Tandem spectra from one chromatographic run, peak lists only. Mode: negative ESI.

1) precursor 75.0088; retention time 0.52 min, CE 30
75.0087 <999>  72.9931 <17>  47.0139 <6>

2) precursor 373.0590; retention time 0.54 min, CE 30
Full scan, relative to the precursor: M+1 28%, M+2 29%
327.1156 <10>  327.0589 <12>  259.0786 <439>  231.0836 <129>  213.0727 <17>  174.9560 <95>  159.9798 <17>  158.9786 <999>  145.0982 <16>  130.9836 <158>  114.9887 <216>

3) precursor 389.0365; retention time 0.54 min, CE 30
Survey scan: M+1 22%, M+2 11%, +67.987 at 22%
275.0560 <635>  274.9570 <85>  272.9580 <40>  259.0785 <330>  247.0616 <39>  231.0836 <94>  174.9561 <999>  160.9759 <133>  159.9796 <63>  158.9785 <713>  146.9612 <157>  145.0984 <49>  130.9836 <74>  114.9887 <91>

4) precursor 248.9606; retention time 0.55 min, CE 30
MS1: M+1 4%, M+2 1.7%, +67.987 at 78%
112.9856 <999>

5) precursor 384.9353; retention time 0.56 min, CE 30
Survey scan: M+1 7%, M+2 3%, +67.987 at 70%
180.9731 <64>  173.1045 <18>  112.9856 <999>

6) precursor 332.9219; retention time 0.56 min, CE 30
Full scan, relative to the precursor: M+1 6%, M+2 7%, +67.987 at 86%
180.9730 <24>  112.9856 <999>

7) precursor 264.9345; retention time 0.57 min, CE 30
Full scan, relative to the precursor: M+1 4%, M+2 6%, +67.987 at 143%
184.1094 <39>  112.9856 <999>

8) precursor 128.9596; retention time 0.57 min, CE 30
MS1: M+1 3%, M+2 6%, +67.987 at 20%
85.0295 <17>  44.9982 <999>

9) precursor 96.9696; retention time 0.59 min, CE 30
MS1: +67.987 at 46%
96.9696 <999>  78.9590 <927>

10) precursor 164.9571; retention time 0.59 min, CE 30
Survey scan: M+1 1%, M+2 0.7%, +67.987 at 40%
96.9696 <999>  78.9590 <88>

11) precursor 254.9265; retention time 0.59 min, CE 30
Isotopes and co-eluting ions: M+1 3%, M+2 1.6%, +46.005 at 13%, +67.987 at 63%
186.9389 <999>  112.9856 <74>  78.9590 <241>

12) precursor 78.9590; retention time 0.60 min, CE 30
78.9590 <999>

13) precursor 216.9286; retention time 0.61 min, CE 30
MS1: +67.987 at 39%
198.9181 <96>  96.9696 <999>  78.9590 <255>

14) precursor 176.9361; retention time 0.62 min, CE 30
176.9360 <440>  158.9255 <357>  78.9590 <999>

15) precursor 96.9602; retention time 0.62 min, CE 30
96.9603 <266>  78.9590 <999>

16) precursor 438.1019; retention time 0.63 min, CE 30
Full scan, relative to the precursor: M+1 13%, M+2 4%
96.9696 <999>  78.9590 <65>

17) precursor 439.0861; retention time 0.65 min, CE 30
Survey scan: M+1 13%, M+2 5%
180.0337 <14>  96.9695 <999>  78.9590 <75>

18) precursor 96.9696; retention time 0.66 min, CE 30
96.9695 <999>  78.9590 <859>

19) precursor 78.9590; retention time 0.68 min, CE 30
78.9590 <999>  78.9190 <5>

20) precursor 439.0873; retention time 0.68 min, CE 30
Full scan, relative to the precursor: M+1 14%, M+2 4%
96.9697 <999>  96.9604 <283>  78.9591 <66>

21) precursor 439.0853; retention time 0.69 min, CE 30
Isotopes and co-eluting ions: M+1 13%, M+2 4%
96.9697 <999>  96.9603 <354>  78.9590 <67>

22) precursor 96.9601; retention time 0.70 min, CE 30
96.9601 <999>  78.9590 <745>

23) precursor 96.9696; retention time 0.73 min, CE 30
96.9693 <999>  78.9590 <886>

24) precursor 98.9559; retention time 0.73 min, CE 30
98.9561 <999>  80.9633 <42>  78.9590 <14>  71.0138 <25>  55.0189 <17>

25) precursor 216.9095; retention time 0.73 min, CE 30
216.9083 <12>  198.9193 <16>  128.0355 <20>  96.9694 <179>  96.9602 <999>  88.0405 <17>  78.9590 <47>

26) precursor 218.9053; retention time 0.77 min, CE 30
218.9051 <37>  99.0090 <15>  98.9643 <167>  98.9560 <999>  96.9601 <921>

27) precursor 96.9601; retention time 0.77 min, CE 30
96.9601 <999>  78.9590 <110>

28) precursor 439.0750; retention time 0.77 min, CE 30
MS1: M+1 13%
253.9202 <15>  251.9034 <31>  209.9310 <26>  151.8863 <26>  96.9695 <274>  96.9602 <999>  78.9591 <19>

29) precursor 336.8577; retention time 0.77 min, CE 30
216.9091 <761>  198.9122 <11>  96.9601 <999>

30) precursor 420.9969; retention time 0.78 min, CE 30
323.0285 <327>  280.0230 <17>  211.0013 <89>  191.0197 <298>  173.0088 <22>  129.0197 <15>  111.0088 <153>  96.9601 <999>  87.0087 <24>  85.0293 <11>  78.9590 <85>

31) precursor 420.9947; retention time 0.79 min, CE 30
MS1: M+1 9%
323.0286 <315>  280.0220 <15>  211.0011 <81>  191.0198 <263>  173.0090 <19>  129.0194 <14>  111.0088 <149>  96.9601 <999>  87.0087 <16>  85.0295 <11>  78.9591 <73>

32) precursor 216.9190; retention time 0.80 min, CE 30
96.9601 <999>

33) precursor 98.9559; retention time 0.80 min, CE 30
98.9561 <999>  80.9633 <11>  71.0139 <9>  55.0190 <7>

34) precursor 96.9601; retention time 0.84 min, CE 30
96.9601 <999>  78.9590 <110>

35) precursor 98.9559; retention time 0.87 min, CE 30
98.9560 <999>  80.9633 <18>  71.0138 <20>  55.0189 <15>

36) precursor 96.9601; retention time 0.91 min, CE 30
96.9602 <999>  78.9590 <160>

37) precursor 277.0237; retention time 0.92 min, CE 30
96.9696 <999>  78.9591 <67>

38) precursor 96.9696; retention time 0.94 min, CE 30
96.9694 <999>  78.9590 <882>

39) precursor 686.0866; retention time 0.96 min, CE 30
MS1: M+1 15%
523.1782 <23>  363.0535 <11>  362.0505 <405>  323.0287 <352>  212.0046 <13>  211.0012 <999>  191.0199 <14>  150.0424 <12>  111.0198 <34>  96.9695 <23>  78.9590 <156>

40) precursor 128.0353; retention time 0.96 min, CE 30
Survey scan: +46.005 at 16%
128.0353 <999>  85.0295 <75>

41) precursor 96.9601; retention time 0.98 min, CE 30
96.9601 <999>  78.9590 <175>

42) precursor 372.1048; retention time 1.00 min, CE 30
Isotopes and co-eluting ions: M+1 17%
243.0625 <11>  128.0353 <999>

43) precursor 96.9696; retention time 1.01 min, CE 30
96.9693 <999>  78.9590 <914>

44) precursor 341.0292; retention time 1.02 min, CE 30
191.0198 <26>  180.0667 <42>  111.0088 <19>  96.9697 <999>  96.9604 <385>  78.9590 <66>

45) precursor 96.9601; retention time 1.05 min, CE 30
96.9601 <999>  78.9590 <251>

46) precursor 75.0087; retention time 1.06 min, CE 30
75.0087 <999>  72.9930 <19>  47.0139 <9>

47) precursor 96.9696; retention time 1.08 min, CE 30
96.9694 <999>  78.9590 <847>

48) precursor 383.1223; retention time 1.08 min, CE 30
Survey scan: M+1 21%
383.1228 <70>  202.0486 <324>  180.0666 <999>  163.0400 <18>

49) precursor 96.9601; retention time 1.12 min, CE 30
96.9601 <999>  78.9590 <249>

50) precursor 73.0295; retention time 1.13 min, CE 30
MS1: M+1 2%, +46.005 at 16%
73.0294 <999>  44.9982 <10>

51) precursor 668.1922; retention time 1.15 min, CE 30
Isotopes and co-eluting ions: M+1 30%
646.7977 <13>  514.8362 <17>  282.0855 <50>  267.0737 <83>  232.7831 <14>  211.0009 <17>  150.0424 <13>  128.0360 <15>  117.0193 <999>  96.9604 <49>  78.9594 <12>  73.0296 <47>

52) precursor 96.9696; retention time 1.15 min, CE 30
96.9693 <999>  78.9590 <847>

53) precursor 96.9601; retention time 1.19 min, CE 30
96.9601 <999>  78.9590 <272>

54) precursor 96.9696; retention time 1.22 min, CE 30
96.9694 <999>  78.9590 <862>

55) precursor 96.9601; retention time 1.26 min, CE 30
96.9601 <999>  78.9590 <255>

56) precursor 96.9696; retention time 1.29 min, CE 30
96.9694 <999>  78.9590 <883>

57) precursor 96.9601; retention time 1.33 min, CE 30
96.9600 <999>  78.9590 <242>

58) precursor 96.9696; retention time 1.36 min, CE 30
96.9694 <999>  78.9590 <917>

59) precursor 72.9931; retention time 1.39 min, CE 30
72.9931 <999>  44.9982 <200>

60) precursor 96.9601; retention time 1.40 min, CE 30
96.9601 <999>  78.9591 <235>

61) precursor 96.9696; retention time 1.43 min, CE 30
96.9694 <999>  78.9590 <871>

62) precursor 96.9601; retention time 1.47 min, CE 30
96.9601 <999>  78.9590 <238>

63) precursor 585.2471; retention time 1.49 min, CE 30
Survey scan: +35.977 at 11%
571.2215 <106>  568.2371 <245>  542.2220 <382>  524.2109 <317>  522.2503 <224>  495.2248 <108>  467.1891 <86>  393.1414 <999>  356.1580 <67>  299.1362 <51>  185.0933 <127>  174.0884 <59>  167.0462 <61>  130.0622 <210>

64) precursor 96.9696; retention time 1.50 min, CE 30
96.9694 <999>  78.9590 <890>

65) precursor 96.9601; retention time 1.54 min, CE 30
96.9601 <999>  78.9590 <218>

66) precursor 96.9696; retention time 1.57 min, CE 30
96.9694 <999>  78.9590 <897>

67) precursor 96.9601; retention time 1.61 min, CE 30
96.9601 <999>  78.9590 <230>

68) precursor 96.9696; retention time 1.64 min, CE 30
96.9694 <999>  78.9590 <896>

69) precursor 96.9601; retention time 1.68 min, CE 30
96.9601 <999>  78.9590 <233>

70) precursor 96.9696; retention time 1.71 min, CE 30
96.9693 <999>  78.9590 <889>

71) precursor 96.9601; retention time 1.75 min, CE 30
96.9601 <999>  78.9590 <246>

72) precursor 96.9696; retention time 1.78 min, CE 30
96.9694 <999>  78.9590 <843>

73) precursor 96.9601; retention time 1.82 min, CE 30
96.9601 <999>  78.9590 <250>

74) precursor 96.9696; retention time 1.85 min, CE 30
96.9693 <999>  78.9590 <908>

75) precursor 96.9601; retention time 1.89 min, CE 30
96.9601 <999>  78.9590 <253>

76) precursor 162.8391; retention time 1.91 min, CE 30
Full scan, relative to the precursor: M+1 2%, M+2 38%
162.8391 <999>  91.0553 <8>  85.0293 <7>  74.0328 <18>  73.0294 <20>  60.0170 <6>  59.0138 <15>

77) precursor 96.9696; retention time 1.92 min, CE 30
96.9694 <999>  78.9590 <850>

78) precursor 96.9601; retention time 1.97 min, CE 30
96.9601 <999>  78.9590 <250>

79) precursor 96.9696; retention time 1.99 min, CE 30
96.9693 <999>  78.9590 <949>

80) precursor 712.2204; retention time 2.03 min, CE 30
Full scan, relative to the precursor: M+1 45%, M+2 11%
606.2836 <22>  565.0709 <18>  385.0797 <33>  384.0774 <999>  382.0634 <58>  367.0503 <119>  338.0707 <38>  323.0600 <101>  253.0041 <16>  237.0109 <14>  218.9984 <73>  164.0725 <19>  141.0814 <17>  128.0360 <20>

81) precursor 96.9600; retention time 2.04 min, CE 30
96.9601 <999>  78.9590 <290>

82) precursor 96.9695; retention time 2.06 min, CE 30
96.9694 <999>  78.9590 <915>

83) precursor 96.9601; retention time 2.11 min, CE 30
96.9601 <999>  78.9590 <283>

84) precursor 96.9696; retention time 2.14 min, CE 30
96.9693 <999>  78.9590 <858>

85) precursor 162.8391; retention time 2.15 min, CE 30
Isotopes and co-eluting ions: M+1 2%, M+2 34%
162.8391 <999>  147.0449 <9>  119.0503 <7>  91.0554 <15>  74.0328 <16>  73.0295 <20>  60.0170 <6>  59.0138 <14>

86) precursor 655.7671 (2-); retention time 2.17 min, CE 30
798.3093 <306>  797.3047 <591>  767.2986 <517>  637.2652 <217>  609.7393 <183>  594.7368 <256>  583.2184 <178>  535.2620 <604>  490.7090 <202>  455.1875 <252>  426.1631 <178>  422.1694 <999>  404.1557 <267>  181.0633 <185>

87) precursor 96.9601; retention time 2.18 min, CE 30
96.9601 <999>  78.9590 <283>

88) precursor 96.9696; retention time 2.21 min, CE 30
96.9694 <999>  78.9590 <874>

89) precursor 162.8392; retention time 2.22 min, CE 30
162.8391 <999>  91.0552 <8>  74.0327 <11>  73.0294 <14>  59.0138 <9>

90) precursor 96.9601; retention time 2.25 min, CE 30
96.9600 <999>  78.9590 <293>

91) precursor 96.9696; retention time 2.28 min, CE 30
96.9694 <999>  78.9590 <888>

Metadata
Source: Lacticaseibacillus casei
Instrument: Thermo Orbitrap Exploris 120
Study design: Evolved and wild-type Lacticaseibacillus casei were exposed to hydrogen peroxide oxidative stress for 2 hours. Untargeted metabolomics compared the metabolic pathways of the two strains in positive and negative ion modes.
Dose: 1.5 mM
Medium: MRS
Treatment: hydrogen peroxide oxidative stress
Material: bacterial cells
Method: negative ion mode, reversed phase
Time: 2 hours
Genotype: evolved strain
Study: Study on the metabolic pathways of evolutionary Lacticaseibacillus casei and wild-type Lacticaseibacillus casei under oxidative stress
